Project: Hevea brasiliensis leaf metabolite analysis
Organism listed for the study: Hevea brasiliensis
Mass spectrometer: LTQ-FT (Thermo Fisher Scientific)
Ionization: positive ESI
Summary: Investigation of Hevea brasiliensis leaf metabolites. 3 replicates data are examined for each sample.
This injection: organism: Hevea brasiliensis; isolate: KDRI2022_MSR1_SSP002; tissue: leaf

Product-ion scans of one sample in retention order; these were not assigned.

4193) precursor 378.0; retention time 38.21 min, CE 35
<peaks>
[310.0,1.00]
</peaks>

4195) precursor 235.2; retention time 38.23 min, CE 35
<peaks>
[86.1,1.00]
</peaks>

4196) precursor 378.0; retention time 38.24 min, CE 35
<peaks>
[310.0,1.00]
</peaks>

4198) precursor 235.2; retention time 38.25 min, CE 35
<peaks>
[86.1,1.00]
</peaks>

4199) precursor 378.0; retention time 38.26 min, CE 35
<peaks>
[309.9,1.00]
</peaks>

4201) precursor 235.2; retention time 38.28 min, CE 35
<peaks>
[86.1,1.00]
</peaks>

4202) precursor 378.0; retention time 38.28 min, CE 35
<peaks>
[310.0,1.00]
</peaks>

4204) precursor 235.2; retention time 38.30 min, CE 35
<peaks>
[86.1,1.00]
</peaks>

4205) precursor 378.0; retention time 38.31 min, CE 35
<peaks>
[310.0,1.00]
</peaks>

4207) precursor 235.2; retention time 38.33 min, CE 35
<peaks>
[86.1,1.00]
</peaks>

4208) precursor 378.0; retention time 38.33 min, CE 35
<peaks>
[310.0,1.00]
</peaks>

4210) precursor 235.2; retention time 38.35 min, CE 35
<peaks>
[86.1,1.00]
</peaks>

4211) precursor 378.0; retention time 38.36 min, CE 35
<peaks>
[310.0,1.00]
</peaks>

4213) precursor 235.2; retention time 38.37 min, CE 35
<peaks>
[86.1,1.00]
</peaks>

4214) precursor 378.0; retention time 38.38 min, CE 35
<peaks>
[310.0,1.00]
</peaks>

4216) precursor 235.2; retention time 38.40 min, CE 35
<peaks>
[86.1,1.00]
</peaks>

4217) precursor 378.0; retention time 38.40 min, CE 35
<peaks>
[310.0,1.00]
</peaks>

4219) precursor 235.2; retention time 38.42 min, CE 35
<peaks>
[86.1,1.00]
</peaks>

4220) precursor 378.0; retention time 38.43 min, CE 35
<peaks>
[310.0,1.00]
</peaks>

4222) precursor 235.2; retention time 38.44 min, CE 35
<peaks>
[86.1,1.00]
</peaks>

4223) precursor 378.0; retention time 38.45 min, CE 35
<peaks>
[310.0,1.00]
</peaks>

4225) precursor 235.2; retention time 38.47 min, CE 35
<peaks>
[86.1,1.00]
</peaks>

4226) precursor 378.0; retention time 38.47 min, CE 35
<peaks>
[310.0,1.00]
</peaks>

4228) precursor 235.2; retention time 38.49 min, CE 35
<peaks>
[86.1,1.00]
</peaks>

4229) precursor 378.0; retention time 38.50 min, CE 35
<peaks>
[310.0,1.00]
</peaks>

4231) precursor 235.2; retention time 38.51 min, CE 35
<peaks>
[86.1,1.00]
</peaks>

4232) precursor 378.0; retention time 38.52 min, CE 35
<peaks>
[310.0,1.00]
</peaks>

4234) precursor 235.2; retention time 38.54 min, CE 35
<peaks>
[86.1,1.00]
</peaks>

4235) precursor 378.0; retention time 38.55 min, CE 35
<peaks>
[310.0,1.00]
</peaks>

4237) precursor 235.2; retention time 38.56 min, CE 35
<peaks>
[86.1,1.00]
</peaks>

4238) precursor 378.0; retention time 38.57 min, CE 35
<peaks>
[310.0,1.00]
</peaks>

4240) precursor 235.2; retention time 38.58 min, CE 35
<peaks>
[86.1,1.00]
</peaks>

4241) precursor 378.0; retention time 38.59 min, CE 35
<peaks>
[310.0,1.00]
</peaks>

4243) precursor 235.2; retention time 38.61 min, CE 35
<peaks>
[86.1,1.00]
</peaks>

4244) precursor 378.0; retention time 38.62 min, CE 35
<peaks>
[309.9,1.00]
</peaks>

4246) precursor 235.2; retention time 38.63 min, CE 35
<peaks>
[86.1,1.00]
</peaks>

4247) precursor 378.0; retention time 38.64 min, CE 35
<peaks>
[310.0,1.00]
</peaks>

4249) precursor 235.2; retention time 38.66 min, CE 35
<peaks>
[86.1,1.00]
</peaks>

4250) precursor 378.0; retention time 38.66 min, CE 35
<peaks>
[310.0,1.00]
</peaks>

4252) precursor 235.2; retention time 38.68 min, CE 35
<peaks>
[86.1,1.00]
</peaks>

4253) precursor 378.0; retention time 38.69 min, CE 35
<peaks>
[310.0,1.00]
</peaks>

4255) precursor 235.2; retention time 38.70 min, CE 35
<peaks>
[86.1,1.00]
</peaks>

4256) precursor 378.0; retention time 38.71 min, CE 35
<peaks>
[310.0,1.00]
</peaks>

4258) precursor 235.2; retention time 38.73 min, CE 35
<peaks>
[86.1,1.00]
</peaks>

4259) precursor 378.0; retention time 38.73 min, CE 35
<peaks>
[310.0,1.00]
</peaks>

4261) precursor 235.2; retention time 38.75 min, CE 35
<peaks>
[86.1,1.00]
</peaks>

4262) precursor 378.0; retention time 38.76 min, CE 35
<peaks>
[310.0,1.00]
</peaks>

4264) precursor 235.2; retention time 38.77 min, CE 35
<peaks>
[86.1,1.00]
</peaks>

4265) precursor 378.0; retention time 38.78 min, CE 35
<peaks>
[310.0,1.00]
</peaks>

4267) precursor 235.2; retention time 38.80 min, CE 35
<peaks>
[86.1,1.00]
</peaks>

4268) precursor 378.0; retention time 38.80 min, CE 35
<peaks>
[310.0,1.00]
</peaks>

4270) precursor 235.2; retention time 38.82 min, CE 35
<peaks>
[86.1,1.00]
</peaks>

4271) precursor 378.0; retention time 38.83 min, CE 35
<peaks>
[310.0,1.00]
</peaks>

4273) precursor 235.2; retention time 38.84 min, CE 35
<peaks>
[86.1,1.00]
</peaks>

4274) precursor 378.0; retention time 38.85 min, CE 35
<peaks>
[310.0,1.00]
</peaks>

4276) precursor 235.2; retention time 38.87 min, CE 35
<peaks>
[86.1,1.00]
</peaks>

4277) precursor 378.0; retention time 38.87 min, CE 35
<peaks>
[310.0,1.00]
</peaks>

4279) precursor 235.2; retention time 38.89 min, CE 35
<peaks>
[86.1,1.00]
</peaks>

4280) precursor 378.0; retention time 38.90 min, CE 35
<peaks>
[310.0,1.00]
</peaks>

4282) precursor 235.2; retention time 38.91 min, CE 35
<peaks>
[86.1,1.00]
</peaks>

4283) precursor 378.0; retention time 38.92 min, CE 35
<peaks>
[310.0,1.00]
</peaks>

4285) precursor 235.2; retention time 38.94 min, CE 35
<peaks>
[86.1,1.00]
</peaks>

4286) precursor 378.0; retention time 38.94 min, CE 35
<peaks>
[309.9,1.00]
</peaks>

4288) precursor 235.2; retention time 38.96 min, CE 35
<peaks>
[86.1,1.00]
</peaks>

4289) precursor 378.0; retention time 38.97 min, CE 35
<peaks>
[310.0,1.00]
</peaks>

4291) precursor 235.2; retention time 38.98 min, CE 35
<peaks>
[86.1,1.00]
</peaks>

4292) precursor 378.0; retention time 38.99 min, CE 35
<peaks>
[310.0,1.00]
</peaks>

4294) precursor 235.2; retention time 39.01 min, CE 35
<peaks>
[86.1,1.00]
</peaks>

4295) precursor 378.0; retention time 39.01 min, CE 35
<peaks>
[310.0,1.00]
</peaks>

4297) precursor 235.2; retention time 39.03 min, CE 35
<peaks>
[86.1,1.00]
</peaks>

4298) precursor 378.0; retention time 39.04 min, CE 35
<peaks>
[310.0,1.00]
</peaks>

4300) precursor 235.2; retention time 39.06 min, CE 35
<peaks>
[86.1,1.00]
</peaks>

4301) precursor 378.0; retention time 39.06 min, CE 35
<peaks>
[310.0,1.00]
</peaks>

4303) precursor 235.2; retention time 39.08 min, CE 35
<peaks>
[86.1,1.00]
</peaks>

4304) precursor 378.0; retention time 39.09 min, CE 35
<peaks>
[310.0,1.00]
</peaks>

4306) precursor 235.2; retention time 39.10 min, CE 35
<peaks>
[86.1,1.00]
</peaks>

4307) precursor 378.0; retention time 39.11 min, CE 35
<peaks>
[310.0,1.00]
</peaks>

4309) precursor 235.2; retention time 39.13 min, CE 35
<peaks>
[86.1,1.00]
</peaks>

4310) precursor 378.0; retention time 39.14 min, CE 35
<peaks>
[310.0,1.00]
</peaks>

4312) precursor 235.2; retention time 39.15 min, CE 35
<peaks>
[86.1,1.00]
</peaks>

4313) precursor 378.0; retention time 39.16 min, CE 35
<peaks>
[310.0,1.00]
</peaks>

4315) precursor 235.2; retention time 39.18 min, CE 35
<peaks>
[86.1,1.00]
</peaks>

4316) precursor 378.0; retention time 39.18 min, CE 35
<peaks>
[310.0,1.00]
</peaks>

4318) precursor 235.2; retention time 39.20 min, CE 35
<peaks>
[86.1,1.00]
</peaks>

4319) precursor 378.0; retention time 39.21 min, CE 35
<peaks>
[309.9,1.00]
</peaks>

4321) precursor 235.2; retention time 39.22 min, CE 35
<peaks>
[86.1,1.00]
</peaks>

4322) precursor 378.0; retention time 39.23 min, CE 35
<peaks>
[310.0,1.00]
</peaks>

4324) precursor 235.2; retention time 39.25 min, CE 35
<peaks>
[86.1,1.00]
</peaks>

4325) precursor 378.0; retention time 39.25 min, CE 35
<peaks>
[310.0,1.00]
</peaks>

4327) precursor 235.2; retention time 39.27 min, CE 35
<peaks>
[86.1,1.00]
</peaks>

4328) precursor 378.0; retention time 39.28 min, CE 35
<peaks>
[310.0,1.00]
</peaks>

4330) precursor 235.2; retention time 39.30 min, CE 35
<peaks>
[86.1,1.00]
</peaks>

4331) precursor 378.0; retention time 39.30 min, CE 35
<peaks>
[310.0,1.00]
</peaks>

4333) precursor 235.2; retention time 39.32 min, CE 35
<peaks>
[86.1,1.00]
</peaks>

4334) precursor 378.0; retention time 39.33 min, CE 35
<peaks>
[310.0,1.00]
</peaks>

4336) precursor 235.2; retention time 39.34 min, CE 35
<peaks>
[86.1,1.00]
</peaks>

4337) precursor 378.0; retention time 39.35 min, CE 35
<peaks>
[310.0,1.00]
</peaks>

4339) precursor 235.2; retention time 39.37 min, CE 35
<peaks>
[86.1,1.00]
</peaks>

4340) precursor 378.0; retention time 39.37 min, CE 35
<peaks>
[310.0,1.00]
</peaks>

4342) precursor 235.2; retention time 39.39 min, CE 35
<peaks>
[86.1,1.00]
</peaks>
